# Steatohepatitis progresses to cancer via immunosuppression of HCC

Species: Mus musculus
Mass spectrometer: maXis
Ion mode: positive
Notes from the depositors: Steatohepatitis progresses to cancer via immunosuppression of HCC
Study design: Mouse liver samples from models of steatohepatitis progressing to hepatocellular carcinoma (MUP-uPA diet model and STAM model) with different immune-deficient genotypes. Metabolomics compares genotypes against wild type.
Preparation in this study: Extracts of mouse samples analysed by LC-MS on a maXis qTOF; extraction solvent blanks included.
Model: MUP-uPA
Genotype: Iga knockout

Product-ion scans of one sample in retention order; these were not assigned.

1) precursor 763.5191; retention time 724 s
95.0821   3
98.9794   3
101.0691   100
102.0736   9
142.9426   4
176.0407   4
183.0650   4
184.0723   37
339.2866   3
639.5583   3
647.5103   4
670.6664   4
677.4841   5
727.9784   4
759.6030   5
760.5805   16
761.5220   6
761.5818   6

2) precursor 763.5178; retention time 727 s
97.0740   3
101.0682   100
102.0718   13
126.0212   2
184.0718   32
185.0753   8
224.1730   4
253.0869   3
275.2003   3
277.9326   3
339.2807   3
394.1552   7
524.3228   2
759.5703   8
760.5754   5
761.4643   3
761.5627   3
763.5176   9

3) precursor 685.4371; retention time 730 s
87.0452   1
184.0725   2
243.0387   1
263.2424   1
357.0699   1
371.1071   3
372.1140   2
376.0472   1
384.2505   1
420.9871   1
486.1176   1
495.2704   1
496.3406   1
619.4536   1
669.5750   1
682.2304   1
682.4988   1
685.4352   100

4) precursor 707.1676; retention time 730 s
168.0572   4
184.0699   10
223.0664   16
250.2376   4
285.0079   5
313.2736   4
361.0234   4
371.0932   9
372.0983   4
373.0999   7
439.1970   6
447.1072   7
483.8434   4
537.3965   4
607.4045   4
705.1721   4
705.5192   5
707.1678   100

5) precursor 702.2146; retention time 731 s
149.0465   24
167.0558   19
184.0731   23
223.0632   47
225.0429   36
285.0078   64
297.0744   22
299.0611   92
341.0128   22
355.0674   81
359.0266   37
371.1018   100
372.0964   22
373.0957   26
431.0841   22
445.1333   37
446.1158   23
698.9462   31

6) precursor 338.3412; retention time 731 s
80.9425   7
83.0828   13
121.1005   10
123.1119   10
125.0989   7
135.1064   11
139.0780   9
144.9746   8
157.8892   8
182.0203   6
257.1534   10
265.1823   11
294.9166   7
295.0538   12
309.8864   7
336.1868   10
336.2686   9
338.3429   100

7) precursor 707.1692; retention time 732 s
184.0728   10
223.0678   6
285.0036   4
297.0826   4
299.0636   5
301.0652   6
356.0747   10
359.0250   4
361.0354   4
372.1024   6
373.0965   7
396.3442   4
429.0919   4
431.0872   5
446.1120   4
495.2559   7
663.4496   9
707.1716   100

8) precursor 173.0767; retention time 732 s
87.0406   6
130.0576   24
132.0828   8
153.9397   4
173.0763   100

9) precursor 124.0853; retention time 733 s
75.9446   1
83.0572   1
107.0578   1
115.9614   1
116.9705   2
124.0847   100

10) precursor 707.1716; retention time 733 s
184.0731   13
223.0632   7
225.0385   7
281.0538   6
285.0192   7
298.6776   6
300.0608   11
301.0612   10
355.0683   8
359.0244   5
361.0343   5
371.0972   11
373.1036   8
430.0952   10
663.4572   12
704.5181   7
705.4352   9
707.1651   100

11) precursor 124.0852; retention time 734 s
107.0628   1
116.9710   1
124.0847   100

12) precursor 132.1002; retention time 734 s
86.0926   23
88.0046   6
96.9944   8
97.0096   9
109.0745   3
109.9460   7
112.0087   6
115.1059   5
118.0153   6
120.0213   6
121.9391   7
121.9620   100
123.9648   5
132.1022   77

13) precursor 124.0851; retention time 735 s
82.0607   1
83.0617   1
101.9464   1
115.9621   1
124.0853   100

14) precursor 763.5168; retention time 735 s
87.0934   3
101.0681   100
102.0730   12
184.0723   47
186.0775   4
283.0657   3
339.2821   6
342.7731   7
363.3070   3
485.1805   3
599.4918   3
662.4861   3
663.4748   4
719.5087   3
759.5743   4
760.5903   6
760.6467   5
763.5073   9

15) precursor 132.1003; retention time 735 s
78.9997   7
86.0915   36
87.0989   7
97.0055   7
110.9147   4
111.0202   6
116.9731   6
118.9418   8
121.9633   100
132.1022   36

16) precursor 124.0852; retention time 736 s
83.0581   1
107.0848   1
115.9641   1
124.0855   100

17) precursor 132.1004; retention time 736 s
74.9501   5
86.0934   52
92.9008   5
97.0037   6
98.0088   11
102.8604   4
109.0204   7
119.0178   7
121.9641   100
122.9655   7
123.9636   21
124.9693   8
132.1010   23

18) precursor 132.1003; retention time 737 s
80.9348   3
86.0931   31
97.0072   5
101.0092   3
103.9459   5
106.0138   6
111.0196   16
112.0152   5
114.0531   7
116.9492   4
120.0229   8
120.9389   5
121.0165   4
121.9428   7
121.9643   100
122.9642   9
123.9620   14
132.1004   50

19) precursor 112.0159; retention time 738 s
88.0025   74
89.0008   7
91.0039   8
97.0076   100
98.0045   59
99.0042   4
100.0085   21
100.1191   5
101.0056   12
101.0933   4
106.0124   68
107.0090   11
108.0084   4
109.0192   45
109.9846   3
110.0119   22

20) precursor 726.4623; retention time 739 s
184.0771   3
207.1418   2
407.1897   2
421.3702   2
683.4230   2
685.2803   2
685.4363   100
686.4401   35
687.4384   10
723.5419   3

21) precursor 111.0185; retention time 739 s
78.9972   12
79.9843   14
88.0019   59
89.0005   13
97.0085   100
98.0078   13
100.0090   32
102.9462   12
106.0101   47
109.0196   14

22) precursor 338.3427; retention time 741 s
93.0685   23
121.0956   16
135.1139   36
139.1120   15
140.1026   19
140.9824   20
181.1395   20
182.8869   17
186.9883   28
197.1784   23
227.9523   24
251.2282   20
269.8713   41
270.9736   16
277.0966   15
303.2964   15
308.1479   22
338.3462   100

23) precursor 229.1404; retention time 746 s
97.0958   4
115.9589   4
116.9506   4
121.9725   5
144.9944   3
145.9481   5
163.9646   13
175.1256   3
184.8974   4
186.9517   4
186.9832   6
187.1048   4
200.9716   4
214.9317   4
229.1411   100

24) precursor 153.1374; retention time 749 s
125.0803   4
125.1059   7
126.0729   6
135.9251   5
153.1368   100

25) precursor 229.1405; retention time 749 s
90.0528   10
118.9669   9
133.9653   6
144.9837   6
145.9544   6
147.9455   9
162.9845   12
163.9616   23
168.0697   10
181.9729   18
184.8934   17
186.9568   8
186.9774   8
187.0515   8
189.1124   6
189.1357   8
204.9900   8
229.1397   100

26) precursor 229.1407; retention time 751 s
90.9721   7
119.9733   18
145.9515   8
147.9500   13
148.0862   5
149.0682   11
163.9589   12
170.9714   5
181.9777   5
184.8844   15
188.9376   6
189.1143   6
190.1176   5
192.8808   7
206.9652   6
229.1404   100

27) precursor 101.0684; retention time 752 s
82.9376   3
101.0690   100

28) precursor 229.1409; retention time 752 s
98.8699   5
130.0835   8
145.9561   8
159.0652   6
163.9629   6
167.9839   8
182.8969   7
184.8836   6
187.9834   5
189.1143   14
207.0211   6
211.1150   5
229.1403   100

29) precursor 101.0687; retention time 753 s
100.0706   4
100.0861   3
101.0447   3
101.0686   100

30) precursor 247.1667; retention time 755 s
107.9669   27
123.8885   11
124.0354   8
124.0638   5
124.0862   100
131.0571   6
149.0852   7
157.9728   13
164.0750   11
165.1121   5
185.8854   7
187.1230   11
200.2178   8
201.1134   17
202.8176   7
207.0328   7
227.0915   6
245.1524   14

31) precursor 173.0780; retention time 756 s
118.9635   11
130.0594   25
131.0869   8
148.9752   7
173.0782   100

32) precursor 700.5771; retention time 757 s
201.9386   9
226.9566   14
235.2062   8
259.8589   9
264.2713   100
265.2701   43
267.1813   12
282.2796   21
283.2839   10
371.1174   8
444.3537   7
520.5094   38
521.5186   12
614.2984   8
682.5783   37
683.5627   27
698.9650   8
700.5700   9

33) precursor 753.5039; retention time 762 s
95.0616   10
101.0699   100
102.0726   8
184.0702   15
242.8456   7
322.1667   9
339.2744   8
358.7657   7
427.3519   9
569.3817   8
584.9417   9
619.5266   10
694.5025   9
742.9865   8
750.5874   12
750.9635   9
751.4380   8
753.5027   15

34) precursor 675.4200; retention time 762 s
89.1070   2
117.0920   2
177.0803   2
190.8964   1
195.8079   3
305.1725   1
391.3629   1
418.2359   2
459.1974   2
532.3987   2
632.6021   1
634.4059   2
672.3913   2
672.5082   3
673.4594   1
673.5203   3
673.6945   2
675.4213   100

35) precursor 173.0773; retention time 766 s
83.0454   11
130.0606   29
148.9284   9
150.9783   8
151.9363   5
173.0775   100

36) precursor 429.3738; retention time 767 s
90.9741   13
129.0702   8
145.0990   10
163.1107   14
165.0907   17
177.0896   13
179.1091   9
187.1442   7
191.1019   20
215.8909   7
221.8431   9
222.8489   8
258.8876   7
368.3375   8
413.3164   7
427.2485   8
427.3057   35
429.3755   100

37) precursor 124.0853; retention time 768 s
83.0594   1
95.1046   1
105.9550   1
115.9686   1
124.0851   100

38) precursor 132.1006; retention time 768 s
86.0942   13
109.0179   4
111.0223   3
120.0251   6
121.9632   100
123.9630   2
132.1005   17

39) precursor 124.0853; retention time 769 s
82.9353   1
83.0456   1
83.0593   1
84.9430   1
100.9485   1
115.9584   1
124.0851   100

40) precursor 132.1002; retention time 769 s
86.0938   15
89.0317   4
109.0142   7
110.0189   3
111.0194   4
115.9617   4
121.9650   100
123.9627   8
132.1022   32

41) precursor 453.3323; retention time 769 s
133.9778   14
161.0241   14
187.0335   100
188.0399   21
218.9203   11
235.9613   11
308.0338   7
309.1273   10
332.8157   8
351.0017   7
352.7971   11
370.2307   7
372.9706   8
373.7575   9
406.7915   10
450.4014   9
451.2560   7
453.3263   95

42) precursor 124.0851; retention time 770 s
83.0581   1
84.0535   1
100.9514   1
110.9416   1
115.0716   2
115.9622   1
121.9648   1
124.0850   100

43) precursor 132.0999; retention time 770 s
86.0943   13
88.0014   4
89.0006   4
97.0079   4
115.9627   4
121.9639   100
123.9620   11
132.1014   22

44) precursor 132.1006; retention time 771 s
86.0923   16
92.9038   4
92.9449   5
100.0120   5
106.0129   5
109.0159   5
111.0184   5
121.9645   100
122.9738   4
123.9612   24
132.1010   28

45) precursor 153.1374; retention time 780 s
125.0791   3
135.9164   4
137.0906   3
153.1369   100

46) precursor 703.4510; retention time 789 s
135.0030   4
163.1458   4
168.0425   4
222.8758   4
261.1068   4
307.7145   6
339.2892   19
355.0819   6
364.2648   6
419.1876   5
561.5266   11
665.3167   5
682.0206   5
684.4926   4
700.5482   5
701.4346   11
701.5175   7
703.4574   100

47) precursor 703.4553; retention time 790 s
83.0602   6
86.0937   4
164.1555   5
296.8585   4
339.2889   17
351.2354   5
364.2566   8
496.7623   4
561.5201   6
564.9963   4
689.5238   5
699.4968   7
699.9854   6
700.4561   5
701.4592   4
701.5185   7
701.5573   6
703.4567   100

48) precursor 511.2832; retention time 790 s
121.0615   7
142.9363   100
142.9854   11
144.9344   6
160.9441   7
184.8957   7
203.0261   6
283.0792   8
307.7991   6
335.1558   6
339.2973   6
342.7733   6
371.1021   6
381.7967   6
385.2031   7
454.9641   8
487.8016   7
511.2846   11

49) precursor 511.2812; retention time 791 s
120.9866   11
142.9365   100
144.9371   7
160.9517   6
170.0263   6
190.8969   7
209.0758   8
241.1115   7
257.2315   6
362.7351   8
378.9032   7
395.2545   6
398.7341   6
423.4435   6
475.7617   7
485.8207   5
508.3978   6
511.2859   25

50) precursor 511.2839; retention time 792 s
107.9632   9
117.0584   9
142.9372   100
147.0047   10
147.1141   6
195.0988   8
226.9469   10
238.9231   7
254.2452   9
353.8764   7
381.7962   7
413.2672   12
450.9978   7
454.2693   11
470.9592   7
471.0894   8
489.8151   7
511.2834   42

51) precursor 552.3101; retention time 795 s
98.1042   9
142.9109   9
142.9373   100
266.2818   18
284.2956   16
425.9738   9
440.9834   10
481.2307   10
511.2804   73
511.3930   10
512.2884   25
513.2899   11
529.2960   15
538.5201   12
549.3740   13
549.5056   12
550.6288   25
552.3106   11

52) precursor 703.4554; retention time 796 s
119.0836   2
184.0768   1
339.2930   2
364.2645   1
419.1899   1
561.5052   1
682.4799   1
683.4760   1
701.4188   1
701.5419   2
701.5997   1
703.4548   100

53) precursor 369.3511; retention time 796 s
95.0826   17
133.0983   18
135.1163   34
147.1141   28
149.1333   22
161.1331   23
175.1520   13
186.1398   13
190.8076   16
205.1934   17
244.0537   14
247.2540   11
273.2843   13
333.7057   12
333.7292   12
336.3951   13
346.2703   17
369.3530   100

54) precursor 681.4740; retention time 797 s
110.0978   5
119.0845   100
204.8470   8
219.2204   7
227.1799   6
264.8482   7
279.1309   7
298.8663   7
324.1625   6
423.2423   6
423.2939   6
458.2841   7
528.5543   6
556.0742   5
677.4325   10
678.4984   6
679.5366   8
681.4690   45

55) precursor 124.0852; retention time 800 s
83.0537   1
93.0449   1
105.0389   1
105.9251   1
105.9505   1
116.0925   1
124.0849   100

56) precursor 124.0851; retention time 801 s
82.9410   1
83.0553   1
95.0572   1
124.0852   100

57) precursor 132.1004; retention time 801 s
86.0940   44
106.0107   6
111.0191   14
112.0159   7
121.9634   100
123.9644   19
132.0984   26

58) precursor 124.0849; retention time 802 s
83.0572   3
84.0605   1
124.0855   100

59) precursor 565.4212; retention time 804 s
137.1270   14
164.9207   29
173.0921   10
182.9210   11
252.2746   14
253.2699   10
258.1581   33
259.1702   10
264.2687   71
265.2667   23
282.2777   11
310.3071   22
330.2557   19
544.5170   48
545.5104   35
562.4530   18
563.3777   15
565.4277   100

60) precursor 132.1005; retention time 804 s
78.9889   3
79.9927   4
86.0405   2
86.0935   22
87.0961   5
88.9989   2
100.0101   4
110.0131   3
111.0180   15
112.0134   3
121.9641   100
123.9622   8
132.1007   20

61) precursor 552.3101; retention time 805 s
142.9373   100
162.9058   5
237.2223   6
252.2734   8
253.2617   5
264.2692   17
265.2722   10
298.3373   5
319.9293   6
487.4158   6
511.2860   73
512.2843   12
529.2979   5
536.5008   19
549.3420   5
549.5066   6
550.6290   9
550.6882   6

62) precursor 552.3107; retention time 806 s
142.9382   100
160.9516   6
162.9916   9
216.9280   11
253.2794   5
264.2679   8
282.2930   6
313.2527   7
313.2806   6
511.2306   6
511.2861   59
512.2873   21
512.3301   6
529.2859   15
530.2881   6
536.5095   9
550.5800   6
550.6284   14

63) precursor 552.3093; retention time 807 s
90.9734   4
125.1281   5
142.9364   100
144.9308   8
199.0024   3
237.2355   4
371.1063   3
390.2607   3
432.4600   4
484.2538   3
509.9797   3
511.2823   30
512.2858   7
513.2919   3
529.2946   11
530.2984   10
539.5115   4
550.6335   14

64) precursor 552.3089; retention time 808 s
87.0393   7
135.1061   4
142.9365   100
160.9480   8
160.9836   5
166.9478   5
218.9218   6
226.9530   5
305.2118   6
312.2575   14
380.8795   4
396.1395   4
511.2810   66
512.2960   7
513.2835   5
529.2873   8
530.3008   7
550.6238   19

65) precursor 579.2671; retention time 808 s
142.9371   18
164.9198   100
210.9214   23
238.2592   8
264.9865   6
334.2340   9
445.8492   7
503.8940   6
511.2852   8
541.9631   7
547.4990   7
564.5377   14
576.3905   12
576.4603   94
577.3345   8
577.3849   7
577.4628   31
579.2698   10

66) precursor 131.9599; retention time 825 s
103.9406   8
111.0180   9
112.0124   8
113.9631   9
121.0182   9
121.8738   7
121.9384   9
121.9647   100
123.9662   9
131.9599   39

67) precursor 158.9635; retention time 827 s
90.9739   100
121.9605   9
135.9732   6
158.9624   8

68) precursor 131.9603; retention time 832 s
80.9925   6
86.0944   8
111.0164   15
121.9653   100
123.9530   6
123.9644   8
131.9575   25

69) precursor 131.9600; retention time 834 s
74.9388   8
86.0918   25
108.9433   4
108.9547   4
109.1472   2
121.9398   8
121.9639   100
123.9627   8
131.9618   10

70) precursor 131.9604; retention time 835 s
86.0918   8
107.9465   3
121.9643   100
131.9616   43

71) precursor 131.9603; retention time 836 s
89.0689   8
110.1313   4
121.9638   100
131.9610   44

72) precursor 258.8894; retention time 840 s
80.9445   8
87.9744   11
90.9577   17
90.9746   100
111.0219   5
155.9572   7
177.9953   8
194.8705   10
212.0059   7
212.1049   18
217.0542   8
237.9989   9
238.8734   4
256.8867   8
256.9344   7
257.1118   8
257.1371   11
257.1975   10

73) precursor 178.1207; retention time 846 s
95.0548   6
116.9686   7
119.0454   8
135.9259   7
135.9916   6
137.0936   7
143.9573   6
151.0820   7
153.9366   7
155.9347   7
178.1226   100

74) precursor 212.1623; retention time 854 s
96.9224   14
97.0894   16
130.0849   100
131.0877   7
145.0392   9
169.1648   13
170.1862   14
212.1645   44
